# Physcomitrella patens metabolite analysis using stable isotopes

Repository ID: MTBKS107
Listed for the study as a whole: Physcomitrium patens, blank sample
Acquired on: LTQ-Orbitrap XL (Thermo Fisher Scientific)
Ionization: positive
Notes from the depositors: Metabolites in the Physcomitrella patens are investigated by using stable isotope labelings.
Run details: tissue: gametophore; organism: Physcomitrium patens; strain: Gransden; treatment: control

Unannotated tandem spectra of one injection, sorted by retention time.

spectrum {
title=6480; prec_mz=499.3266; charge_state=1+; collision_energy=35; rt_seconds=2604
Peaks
[337.253,100]
[481.423,54]
[480.461,43]
[445.424,36]
[463.349,35]
[371.285,21]
[353.328,17]
[263.314,15]
[379.232,10]
[319.365,9]
[407.105,9]
[389.400,8]
[347.254,6]
[335.249,5]
}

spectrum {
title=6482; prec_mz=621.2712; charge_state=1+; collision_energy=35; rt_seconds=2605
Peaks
[561.282,100]
[562.279,39]
[593.284,26]
[589.270,11]
[594.351,10]
[533.291,7]
[590.245,3]
[529.276,3]
[534.369,3]
[487.282,2]
}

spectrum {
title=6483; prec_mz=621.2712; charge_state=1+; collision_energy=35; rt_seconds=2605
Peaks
[561.323,100]
[562.298,50]
[593.323,27]
[594.297,14]
[589.308,11]
[590.342,5]
[533.320,5]
[534.402,3]
[529.277,3]
}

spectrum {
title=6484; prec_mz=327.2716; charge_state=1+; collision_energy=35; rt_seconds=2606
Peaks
[309.176,100]
[227.095,6]
[213.253,5]
[143.080,4]
[129.090,4]
[155.090,3]
[281.307,3]
[291.266,3]
}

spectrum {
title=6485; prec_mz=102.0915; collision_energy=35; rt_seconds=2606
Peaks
[83.892,100]
[84.934,82]
[91.010,18]
}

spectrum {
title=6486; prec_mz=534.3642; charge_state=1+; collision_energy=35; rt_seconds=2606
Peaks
[499.301,100]
[516.570,91]
[355.126,72]
[515.446,34]
[484.976,29]
[524.988,25]
[275.333,16]
[432.044,16]
[433.087,15]
[512.036,15]
[427.876,15]
[478.142,14]
[337.333,13]
[442.496,11]
}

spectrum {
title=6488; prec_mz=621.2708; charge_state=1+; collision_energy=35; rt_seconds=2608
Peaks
[561.342,100]
[562.279,35]
[593.302,26]
[594.330,10]
[589.236,10]
[533.323,6]
[590.368,3]
[534.286,3]
[487.338,2]
}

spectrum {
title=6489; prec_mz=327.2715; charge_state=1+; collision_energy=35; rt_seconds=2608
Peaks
[309.152,100]
[249.282,9]
[213.078,6]
[291.237,6]
[227.160,4]
[129.115,4]
[281.040,3]
[143.028,3]
[155.087,2]
[169.128,2]
}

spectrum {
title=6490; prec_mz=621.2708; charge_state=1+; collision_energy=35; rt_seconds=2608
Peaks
[561.306,100]
[562.315,60]
[593.353,27]
[594.363,15]
[589.248,10]
[590.312,6]
[533.392,5]
[534.439,3]
[563.278,2]
[487.351,2]
}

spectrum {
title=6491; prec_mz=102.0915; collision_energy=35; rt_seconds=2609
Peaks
[60.138,100]
[81.638,96]
[74.175,18]
[90.506,17]
[89.857,7]
[85.163,2]
}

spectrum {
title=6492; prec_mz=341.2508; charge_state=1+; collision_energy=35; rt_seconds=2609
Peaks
[323.262,100]
[247.195,11]
[231.200,6]
[149.128,4]
[305.192,4]
[109.144,3]
[173.226,3]
[245.241,3]
[299.246,2]
}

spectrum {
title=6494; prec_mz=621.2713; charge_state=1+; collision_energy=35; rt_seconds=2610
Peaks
[561.320,100]
[562.317,37]
[593.335,25]
[594.255,13]
[589.303,9]
[533.262,7]
[590.272,3]
[487.314,2]
[534.276,2]
[529.284,2]
}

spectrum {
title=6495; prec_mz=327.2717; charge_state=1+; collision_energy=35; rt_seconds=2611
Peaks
[309.151,100]
[249.141,9]
[213.016,6]
[227.063,5]
[281.090,4]
[129.085,3]
[291.198,3]
[143.109,3]
[155.077,2]
[199.056,2]
}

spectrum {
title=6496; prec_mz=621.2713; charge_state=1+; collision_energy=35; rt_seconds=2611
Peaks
[561.292,100]
[562.311,51]
[593.294,26]
[594.340,15]
[589.313,10]
[590.320,6]
[533.302,5]
[534.349,3]
[529.259,3]
}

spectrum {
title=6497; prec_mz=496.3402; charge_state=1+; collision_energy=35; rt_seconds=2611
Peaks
[478.375,100]
[184.128,31]
}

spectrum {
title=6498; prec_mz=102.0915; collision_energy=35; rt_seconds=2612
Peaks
[81.678,100]
[60.091,65]
[90.514,23]
[74.140,9]
[89.855,4]
}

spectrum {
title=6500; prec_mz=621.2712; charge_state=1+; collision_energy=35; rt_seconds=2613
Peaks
[561.297,100]
[562.340,37]
[593.335,28]
[589.282,10]
[594.321,10]
[533.345,7]
[590.401,3]
[534.304,3]
[529.214,2]
[487.296,2]
}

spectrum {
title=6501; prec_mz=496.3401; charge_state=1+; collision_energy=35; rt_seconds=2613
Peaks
[478.357,100]
[184.042,31]
}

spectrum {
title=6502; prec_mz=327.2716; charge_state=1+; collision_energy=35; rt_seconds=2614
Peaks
[309.152,100]
[249.112,8]
[213.233,5]
[227.186,5]
[129.103,4]
[291.306,4]
[281.189,4]
[199.097,2]
}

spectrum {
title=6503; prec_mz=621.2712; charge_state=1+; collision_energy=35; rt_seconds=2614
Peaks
[561.318,100]
[562.275,58]
[593.333,26]
[594.347,15]
[589.280,9]
[590.301,6]
[533.315,5]
[534.365,3]
[529.252,3]
[487.355,2]
}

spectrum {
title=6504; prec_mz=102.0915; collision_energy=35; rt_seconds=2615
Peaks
[81.586,100]
[60.148,91]
[90.400,25]
[74.120,11]
[85.176,2]
}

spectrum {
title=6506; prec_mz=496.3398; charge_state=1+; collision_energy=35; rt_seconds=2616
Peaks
[478.303,100]
[184.104,39]
[479.413,19]
}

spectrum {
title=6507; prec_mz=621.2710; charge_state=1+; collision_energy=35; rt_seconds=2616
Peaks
[561.302,100]
[593.322,27]
[562.361,8]
[589.341,8]
[533.292,5]
[594.287,3]
[529.321,2]
}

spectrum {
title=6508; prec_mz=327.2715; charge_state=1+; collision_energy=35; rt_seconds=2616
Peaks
[309.182,100]
[213.064,7]
[227.235,6]
[291.247,5]
[281.275,4]
[129.066,3]
[155.158,2]
[199.236,2]
}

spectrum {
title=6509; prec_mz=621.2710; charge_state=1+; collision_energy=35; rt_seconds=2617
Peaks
[561.272,100]
[562.291,82]
[593.310,28]
[594.313,21]
[589.294,11]
[590.353,8]
[533.367,6]
[534.383,4]
[563.347,3]
[529.228,2]
}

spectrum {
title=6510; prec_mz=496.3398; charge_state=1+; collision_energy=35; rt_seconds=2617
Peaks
[478.425,100]
[184.109,42]
[479.365,40]
[185.178,3]
}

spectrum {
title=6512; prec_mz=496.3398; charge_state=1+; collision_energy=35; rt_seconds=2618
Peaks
[478.336,100]
[184.037,32]
[479.343,19]
}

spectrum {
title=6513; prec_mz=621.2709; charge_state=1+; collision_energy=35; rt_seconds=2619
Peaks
[561.260,100]
[593.320,27]
[589.281,9]
[562.302,7]
[533.362,6]
[487.317,2]
[594.314,2]
}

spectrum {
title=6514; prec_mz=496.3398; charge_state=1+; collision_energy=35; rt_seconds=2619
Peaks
[478.364,100]
[184.092,39]
[479.377,27]
[185.146,2]
}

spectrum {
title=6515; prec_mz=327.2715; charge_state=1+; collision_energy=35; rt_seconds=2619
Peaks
[309.159,100]
[249.202,9]
[227.141,6]
[213.131,6]
[291.298,5]
[129.117,3]
[281.125,3]
[143.119,3]
[155.166,3]
[199.104,2]
[157.082,2]
}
